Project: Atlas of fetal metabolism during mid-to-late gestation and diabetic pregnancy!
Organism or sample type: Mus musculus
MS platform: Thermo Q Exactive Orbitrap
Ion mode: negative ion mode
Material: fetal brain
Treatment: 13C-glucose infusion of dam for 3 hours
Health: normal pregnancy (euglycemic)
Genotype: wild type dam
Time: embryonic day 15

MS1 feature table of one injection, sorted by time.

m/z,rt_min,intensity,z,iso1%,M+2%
94.9700,5.28,1.6e4,-,-,-
374.0562,5.28,1.6e4,-,-,-
166.0649,5.28,1.6e4,-,-,-
130.9298,5.28,1.5e4,-,-,-
390.0795,5.33,2.4e5,1,18,12
315.0021,5.33,2.2e5,1,10,-
225.0332,5.33,1.3e5,-,-,-
422.1429,5.33,8.3e4,-,-,-
115.0022,5.33,8.3e4,-,-,-
199.0133,5.33,5.0e4,-,-,-
293.1137,5.33,4.5e4,-,-,-
78.9571,5.33,4.3e4,-,-,-
224.0369,5.33,3.6e4,-,-,-
379.0146,5.33,3.3e4,-,-,-
190.9909,5.33,3.2e4,-,-,-
425.0781,5.33,3.1e4,-,-,-
511.0408,5.33,2.7e4,-,-,-
249.1489,5.33,2.4e4,-,-,-
441.0823,5.33,2.2e4,-,-,-
160.0238,5.33,1.5e4,-,-,-
503.0550,5.38,1.3e5,-,-,-
477.0585,5.38,1.2e5,-,-,-
406.0713,5.38,8.9e4,-,-,-
302.0144,5.38,7.6e4,-,-,-
363.1054,5.38,6.6e4,-,-,-
442.1227,5.38,6.6e4,-,-,-
450.9791,5.38,6.1e4,-,-,-
607.1119,5.38,4.0e4,-,-,-
203.0297,5.38,3.9e4,-,-,-
637.0802,5.38,3.4e4,-,-,-
599.1257,5.38,2.6e4,-,-,-
277.0143,5.38,2.5e4,-,-,-
493.0215,5.38,2.2e4,-,-,-
99.7709,5.38,1.9e4,-,-,-
114.9567,5.38,1.7e4,-,-,-
172.9971,5.38,1.6e4,-,-,-
243.0746,5.38,1.6e4,-,-,-
198.9598,5.43,2.2e5,1,6,-
146.0809,5.43,1.1e5,-,-,-
610.1687,5.43,1.0e5,-,-,-
199.0443,5.43,1.0e5,-,-,-
265.0090,5.43,9.8e4,-,-,-
643.0903,5.43,7.8e4,-,-,-
393.1161,5.43,5.6e4,-,-,-
629.0937,5.43,4.7e4,-,-,-
110.0345,5.43,4.5e4,-,-,-
832.1950,5.43,3.0e4,-,-,-
502.0587,5.43,2.9e4,-,-,-
369.0600,5.43,2.4e4,-,-,-
603.0139,5.43,2.3e4,-,-,-
621.2114,5.43,2.2e4,-,-,-
239.0168,5.43,2.2e4,-,-,-
495.0372,5.43,2.1e4,-,-,-
581.0324,5.43,2.0e4,-,-,-
172.0683,5.43,1.7e4,-,-,-
199.1129,5.48,2.3e5,-,-,-
381.0302,5.48,1.9e5,1,15,-
199.1080,5.48,1.3e5,-,-,-
399.0510,5.48,1.2e5,-,-,-
199.0761,5.48,8.6e4,-,-,-
182.9555,5.48,8.4e4,-,-,-
116.0556,5.48,6.7e4,-,-,-
443.0456,5.48,6.7e4,-,-,-
157.0242,5.48,6.6e4,-,-,-
632.1510,5.48,6.3e4,-,-,-
373.1008,5.48,6.0e4,-,-,-
437.0384,5.48,5.3e4,-,-,-
359.0744,5.48,5.1e4,-,-,-
429.0493,5.48,4.8e4,-,-,-
297.0139,5.48,3.6e4,-,-,-
254.9946,5.48,3.3e4,-,-,-
398.0528,5.48,3.0e4,-,-,-
193.0357,5.48,2.9e4,-,-,-
379.9916,5.48,2.9e4,-,-,-
158.0276,5.48,2.5e4,-,-,-
390.8617,5.48,2.1e4,-,-,-
304.0125,5.48,2.0e4,-,-,-
391.2707,5.48,1.8e4,-,-,-
116.9057,5.48,1.4e4,-,-,-
228.2043,5.48,1.4e4,-,-,-
420.1267,5.53,2.1e5,1,17,-
182.9359,5.53,1.2e5,-,-,-
391.0319,5.53,9.3e4,-,-,-
277.0242,5.53,9.2e4,-,-,-
191.0095,5.53,8.5e4,-,-,-
191.0103,5.53,6.9e4,-,-,-
413.0458,5.53,3.9e4,-,-,-
184.9320,5.53,3.6e4,-,-,-
129.0223,5.53,3.6e4,-,-,-
261.0054,5.53,3.3e4,-,-,-
191.0068,5.53,2.8e4,-,-,-
264.0596,5.53,2.7e4,-,-,-
127.0751,5.53,2.2e4,-,-,-
514.0973,5.53,2.0e4,-,-,-
164.0916,5.53,1.9e4,-,-,-
451.0917,5.53,1.9e4,-,-,-
191.0006,5.53,1.8e4,-,-,-
158.0208,5.53,1.8e4,-,-,-
85.0281,5.58,2.2e5,-,-,-
171.0651,5.58,1.9e5,-,-,-
199.0701,5.58,1.6e5,-,-,-
373.0529,5.58,1.5e5,-,-,-
116.0565,5.58,1.4e5,-,-,-
116.0847,5.58,8.6e4,-,-,-
412.1088,5.58,5.4e4,-,-,-
388.0806,5.58,4.9e4,-,-,-
435.0882,5.58,4.9e4,-,-,-
236.9926,5.58,4.6e4,-,-,-
261.0116,5.58,4.4e4,-,-,-
465.0878,5.58,3.8e4,-,-,-
159.0284,5.58,3.3e4,-,-,-
217.0150,5.58,3.3e4,-,-,-
402.1064,5.58,2.3e4,-,-,-
381.9881,5.58,2.2e4,-,-,-
190.0709,5.58,2.0e4,-,-,-
190.9487,5.64,1.2e5,-,-,-
433.1219,5.64,9.8e4,-,-,-
187.0963,5.64,8.7e4,-,-,-
128.9791,5.64,6.5e4,-,-,-
129.0335,5.64,5.3e4,-,-,-
236.0592,5.64,4.3e4,-,-,-
151.0179,5.64,3.7e4,-,-,-
395.0342,5.64,3.7e4,-,-,-
295.9947,5.64,3.2e4,-,-,-
411.0299,5.64,2.7e4,-,-,-
113.0342,5.64,2.6e4,-,-,-
171.0401,5.64,2.4e4,-,-,-
372.0681,5.64,2.3e4,-,-,-
110.0234,5.64,1.6e4,-,-,-
230.9855,5.64,1.5e4,-,-,-
152.9944,5.69,2.4e5,-,-,-
182.8977,5.69,1.2e5,-,-,-
191.0460,5.69,1.1e5,-,-,-
182.9881,5.69,1.1e5,-,-,-
116.1042,5.69,9.2e4,-,-,-
151.0440,5.69,8.6e4,-,-,-
150.9754,5.69,7.8e4,-,-,-
362.1132,5.69,7.2e4,-,-,-
395.0947,5.69,6.1e4,-,-,-
116.1025,5.69,5.5e4,-,-,-
116.0736,5.69,4.5e4,-,-,-
184.8937,5.69,4.1e4,-,-,-
373.9705,5.69,3.7e4,-,-,-
364.9841,5.69,3.4e4,-,-,-
129.0574,5.69,3.3e4,-,-,-
94.9548,5.69,3.3e4,-,-,-
265.0436,5.69,3.2e4,-,-,-
433.1926,5.69,3.1e4,-,-,-
376.1175,5.69,2.8e4,-,-,-
166.0298,5.69,2.7e4,-,-,-
324.9918,5.69,2.4e4,-,-,-
308.0985,5.69,2.0e4,-,-,-
105.0543,5.69,2.0e4,-,-,-
344.0661,5.69,2.0e4,-,-,-
450.9467,5.69,1.8e4,-,-,-
216.0980,5.69,1.7e4,-,-,-
85.0029,5.69,1.6e4,-,-,-
303.0589,5.74,1.5e5,-,-,-
183.0303,5.74,9.7e4,-,-,-
191.0903,5.74,8.9e4,-,-,-
233.0771,5.74,8.3e4,-,-,-
152.0219,5.74,7.8e4,-,-,-
325.0414,5.74,6.5e4,-,-,-
250.0359,5.74,6.3e4,-,-,-
116.0866,5.74,5.8e4,-,-,-
213.0003,5.74,5.4e4,-,-,-
191.0258,5.74,4.9e4,-,-,-
184.9669,5.74,4.8e4,-,-,-
129.0567,5.74,4.2e4,-,-,-
94.9690,5.74,2.9e4,-,-,-
367.1173,5.74,2.8e4,-,-,-
340.0690,5.74,2.7e4,-,-,-
279.0979,5.74,2.3e4,-,-,-
190.9825,5.74,2.2e4,-,-,-
108.0188,5.74,1.9e4,-,-,-
94.9823,5.74,1.7e4,-,-,-
417.0773,5.74,1.7e4,-,-,-
194.9388,5.74,1.5e4,-,-,-
206.0457,5.79,7.2e4,-,-,-
365.0352,5.79,7.2e4,-,-,-
784.1484,5.79,7.0e4,1,36,-
191.0870,5.79,6.1e4,-,-,-
151.0755,5.79,5.5e4,-,-,-
151.0313,5.79,5.3e4,-,-,-
172.0230,5.79,3.6e4,-,-,-
317.0983,5.79,3.4e4,-,-,-
305.0287,5.79,3.2e4,-,-,-
143.0449,5.79,3.2e4,-,-,-
455.0962,5.79,2.6e4,-,-,-
134.9717,5.79,2.6e4,-,-,-
235.0076,5.79,2.5e4,-,-,-
96.9834,5.79,2.4e4,-,-,-
129.0372,5.79,2.4e4,-,-,-
377.1414,5.79,2.0e4,-,-,-
168.0571,5.79,1.6e4,-,-,-
336.1194,5.79,1.3e4,-,-,-
165.0756,5.84,8.3e4,-,-,-
258.9204,5.84,5.9e4,-,-,-
192.0868,5.84,5.6e4,-,-,-
214.0209,5.84,5.1e4,-,-,-
384.0972,5.84,4.5e4,-,-,-
114.0498,5.84,4.2e4,-,-,-
361.0629,5.84,3.7e4,-,-,-
391.5705,5.84,3.5e4,-,-,-
298.9127,5.84,2.7e4,-,-,-
296.9894,5.84,2.2e4,-,-,-
324.0565,5.84,2.2e4,-,-,-
221.0592,5.84,1.9e4,-,-,-
151.0501,5.84,1.9e4,-,-,-
372.1139,5.84,1.8e4,-,-,-
293.9966,5.89,1.7e5,-,-,-
105.0179,5.89,9.4e4,-,-,-
114.0879,5.89,9.1e4,-,-,-
182.9549,5.89,7.4e4,-,-,-
114.0506,5.89,7.0e4,-,-,-
122.9744,5.89,4.6e4,-,-,-
151.0196,5.89,4.4e4,-,-,-
151.0186,5.89,4.4e4,-,-,-
302.1350,5.89,4.2e4,-,-,-
276.9310,5.89,3.7e4,-,-,-
389.1569,5.89,3.6e4,-,-,-
347.0249,5.89,3.0e4,-,-,-
345.0220,5.89,2.7e4,-,-,-
140.9849,5.89,2.5e4,-,-,-
118.0680,5.89,2.0e4,-,-,-
374.9667,5.89,1.6e4,-,-,-
172.9567,5.95,2.4e5,-,-,-
372.9698,5.95,2.3e5,-,-,-
149.0441,5.95,1.6e5,-,-,-
115.0022,5.95,8.1e4,-,-,-
413.1355,5.95,7.2e4,-,-,-
242.0403,5.95,7.1e4,-,-,-
236.0041,5.95,6.7e4,-,-,-
371.9736,5.95,5.5e4,-,-,-
171.0764,5.95,5.0e4,-,-,-
240.0538,5.95,4.5e4,-,-,-
402.0925,5.95,4.2e4,-,-,-
331.1155,5.95,4.0e4,-,-,-
115.0517,5.95,3.2e4,-,-,-
192.0500,5.95,3.0e4,-,-,-
201.0758,5.95,2.8e4,-,-,-
317.1109,5.95,2.7e4,-,-,-
184.9514,5.95,2.6e4,-,-,-
253.0306,5.95,2.3e4,-,-,-
179.0339,5.95,2.3e4,-,-,-
178.0167,5.95,2.3e4,-,-,-
129.0129,5.95,2.1e4,-,-,-
370.0440,5.95,2.0e4,-,-,-
306.0829,5.95,2.0e4,-,-,-
174.9536,5.95,1.7e4,-,-,-
187.1076,6.00,1.3e5,-,-,-
594.2089,6.00,1.3e5,1,29,-
114.0407,6.00,1.3e5,-,-,-
405.1033,6.00,1.2e5,-,-,-
114.0223,6.00,1.2e5,-,-,-
254.0331,6.00,9.2e4,-,-,-
305.0620,6.00,7.1e4,-,-,-
114.0589,6.00,6.7e4,-,-,-
336.8977,6.00,6.5e4,-,-,-
157.0492,6.00,6.0e4,-,-,-
218.0215,6.00,5.8e4,-,-,-
429.1502,6.00,5.7e4,-,-,-
424.0907,6.00,5.2e4,-,-,-
117.0648,6.00,5.1e4,-,-,-
333.0115,6.00,5.0e4,-,-,-
332.0996,6.00,4.9e4,-,-,-
390.9800,6.00,4.8e4,-,-,-
138.0215,6.00,3.9e4,-,-,-
160.0061,6.00,3.7e4,-,-,-
154.9460,6.00,3.7e4,-,-,-
177.0395,6.00,3.7e4,-,-,-
114.0714,6.00,3.7e4,-,-,-
305.0107,6.00,3.6e4,-,-,-
300.0250,6.00,3.6e4,-,-,-
139.0057,6.00,3.3e4,-,-,-
215.0916,6.00,3.2e4,-,-,-
173.9565,6.00,3.2e4,-,-,-
223.0716,6.00,3.1e4,-,-,-
217.1183,6.00,3.1e4,-,-,-
255.0346,6.00,3.1e4,-,-,-
283.0779,6.00,3.0e4,-,-,-
215.0552,6.00,3.0e4,-,-,-
352.0335,6.00,2.9e4,-,-,-
218.0298,6.00,2.8e4,-,-,-
323.0723,6.00,2.7e4,-,-,-
114.0601,6.00,2.7e4,-,-,-
602.2406,6.00,2.6e4,-,-,-
137.9853,6.00,1.9e4,-,-,-
399.0956,6.05,2.4e5,1,16,-
88.0390,6.05,2.2e5,-,-,-
282.0838,6.05,1.9e5,1,13,-
226.0382,6.05,1.8e5,-,-,-
222.0432,6.05,1.6e5,-,-,-
180.0380,6.05,1.5e5,-,-,-
586.1771,6.05,1.3e5,-,-,-
180.0012,6.05,1.2e5,-,-,-
312.1195,6.05,1.2e5,-,-,-
302.0169,6.05,1.2e5,-,-,-
225.0541,6.05,1.0e5,-,-,-
200.0224,6.05,9.9e4,-,-,-
401.1555,6.05,6.9e4,-,-,-
180.0720,6.05,6.4e4,-,-,-
145.0605,6.05,5.2e4,-,-,-
182.9959,6.05,5.1e4,-,-,-
114.0580,6.05,4.8e4,-,-,-
212.0223,6.05,4.2e4,-,-,-
406.9015,6.05,4.2e4,-,-,-
135.0103,6.05,4.1e4,-,-,-
205.0819,6.05,3.7e4,-,-,-
226.0570,6.05,3.6e4,-,-,-
392.0579,6.05,3.6e4,-,-,-
332.1343,6.05,3.4e4,-,-,-
119.0488,6.05,3.4e4,-,-,-
334.1013,6.05,3.3e4,-,-,-
276.0541,6.05,3.0e4,-,-,-
236.0232,6.05,2.7e4,-,-,-
246.1089,6.05,2.7e4,-,-,-
414.0700,6.05,2.7e4,-,-,-
128.0089,6.05,2.7e4,-,-,-
162.0395,6.05,2.5e4,-,-,-
248.0590,6.05,2.4e4,-,-,-
421.0771,6.05,2.3e4,-,-,-
310.1289,6.05,2.2e4,-,-,-
463.1571,6.05,2.0e4,-,-,-
252.1082,6.10,1.8e5,-,-,-
163.0388,6.10,8.9e4,-,-,-
229.0473,6.10,8.3e4,-,-,-
181.0624,6.10,5.1e4,-,-,-
166.0167,6.10,4.9e4,-,-,-
277.0857,6.10,4.3e4,-,-,-
174.0762,6.10,3.2e4,-,-,-
747.2808,6.10,2.7e4,-,-,-
301.0205,6.10,2.6e4,-,-,-
156.0766,6.10,1.8e4,-,-,-
544.2263,6.16,2.0e5,1,25,-
132.0289,6.16,1.9e5,-,-,-
283.0678,6.16,1.4e5,-,-,-
135.0461,6.16,1.3e5,-,-,-
239.0028,6.16,1.3e5,-,-,-
180.0405,6.16,1.2e5,-,-,-
134.9865,6.16,1.2e5,-,-,-
348.0862,6.16,1.1e5,-,-,-
295.0835,6.16,1.1e5,-,-,-
320.0787,6.16,1.1e5,-,-,-
182.9912,6.16,1.1e5,-,-,-
114.0422,6.16,1.0e5,-,-,-
180.1282,6.16,9.4e4,-,-,-
520.2649,6.16,9.3e4,1,36,-
379.1168,6.16,9.2e4,-,-,-
114.0688,6.16,9.0e4,-,-,-
334.9908,6.16,8.1e4,-,-,-
114.0863,6.16,8.1e4,-,-,-
184.0603,6.16,8.0e4,-,-,-
135.0231,6.16,7.8e4,-,-,-
224.0394,6.16,7.5e4,-,-,-
167.0120,6.16,6.9e4,-,-,-
316.9801,6.16,5.9e4,-,-,-
249.1256,6.16,5.5e4,-,-,-
180.0327,6.16,5.3e4,-,-,-
141.0655,6.16,4.5e4,-,-,-
135.0071,6.16,4.0e4,-,-,-
470.2292,6.16,4.0e4,-,-,-
182.9297,6.16,3.9e4,-,-,-
184.9875,6.16,3.9e4,-,-,-
705.3310,6.16,3.8e4,-,-,-
542.2471,6.16,3.6e4,-,-,-
114.0183,6.16,3.3e4,-,-,-
280.1204,6.16,3.3e4,-,-,-
184.9339,6.16,3.1e4,-,-,-
144.0653,6.16,2.9e4,-,-,-
220.0817,6.16,2.8e4,-,-,-
201.0869,6.16,2.6e4,-,-,-
319.0821,6.16,2.6e4,-,-,-
143.0700,6.16,2.6e4,-,-,-
191.0379,6.16,2.5e4,-,-,-
102.0627,6.16,2.2e4,-,-,-
175.0601,6.16,2.1e4,-,-,-
244.1182,6.16,2.0e4,-,-,-
86.0233,6.16,1.9e4,-,-,-
263.0927,6.21,1.2e5,-,-,-
363.1531,6.21,1.2e5,1,16,-
339.1915,6.21,1.1e5,-,-,-
183.0276,6.21,9.6e4,-,-,-
159.0762,6.21,7.2e4,-,-,-
146.0809,6.21,7.1e4,-,-,-
552.2581,6.21,7.1e4,-,-,-
683.3496,6.21,6.2e4,-,-,-
304.0797,6.21,3.8e4,-,-,-
331.0700,6.21,3.8e4,-,-,-
162.0216,6.21,3.6e4,-,-,-
132.0653,6.21,3.3e4,-,-,-
216.0865,6.21,3.2e4,-,-,-
238.0065,6.21,3.1e4,-,-,-
241.0935,6.21,2.9e4,-,-,-
105.9345,6.21,2.9e4,-,-,-
378.1050,6.21,2.7e4,-,-,-
100.0390,6.21,2.4e4,-,-,-
268.1031,6.21,2.2e4,-,-,-
713.3639,6.21,2.2e4,-,-,-
398.0563,6.21,2.0e4,-,-,-
